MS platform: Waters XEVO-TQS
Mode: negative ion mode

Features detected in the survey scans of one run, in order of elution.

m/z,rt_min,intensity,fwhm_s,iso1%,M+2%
136.872,13.97,1.1e6,45,-,-
227.206,14.01,1.5e6,90,-,-
171.508,14.01,1.2e6,32,-,-
171.764,14.05,1.5e6,24,-,-
227.078,14.05,1.4e6,42,-,-
451.710,14.10,1.4e6,47,-,-
158.639,14.10,1.0e6,29,-,-
135.079,14.10,7.9e5,18,-,-
256.655,14.10,7.7e5,29,-,-
135.655,14.14,1.6e6,18,-,-
200.958,14.14,1.5e6,45,-,-
172.468,14.14,1.4e6,79,-,-
172.148,14.19,1.5e6,29,-,-
89.046,14.19,1.5e6,53,-,-
174.773,14.19,1.3e6,18,-,-
138.152,14.19,1.1e6,13,-,-
274.964,14.19,1.0e6,24,-,-
119.137,14.23,1.6e6,24,-,-
119.073,14.23,1.5e6,40,-,-
137.064,14.23,1.5e6,45,-,-
124.003,14.23,1.3e6,45,-,-
121.186,14.23,1.1e6,18,-,-
284.566,14.23,1.0e6,16,-,-
367.211,14.23,8.6e5,18,-,-
152.301,14.27,1.4e6,40,-,-
116.640,14.27,1.1e6,37,-,-
268.818,14.27,9.1e5,18,-,-
120.994,14.36,1.2e6,24,-,-
184.952,14.36,1.2e6,29,-,-
241.034,14.36,1.2e6,21,-,-
632.156,14.36,1.2e6,40,-,-
136.744,14.36,8.0e5,11,-,-
576.276,14.40,1.3e6,18,-,-
170.548,14.45,1.5e6,34,-,-
241.354,14.45,1.4e6,24,-,-
266.513,14.45,1.2e6,66,-,-
201.214,14.45,1.2e6,24,-,-
123.875,14.49,1.6e6,26,-,-
92.631,14.49,1.3e6,18,-,-
93.336,14.54,1.5e6,16,-,-
135.911,14.54,1.4e6,24,-,-
575.956,14.54,7.4e5,26,-,-
424.952,14.58,1.2e6,21,-,-
266.577,14.58,1.1e6,21,-,-
268.946,14.62,1.2e6,16,-,-
325.153,14.62,9.0e5,21,-,-
121.058,14.71,1.6e6,34,-,-
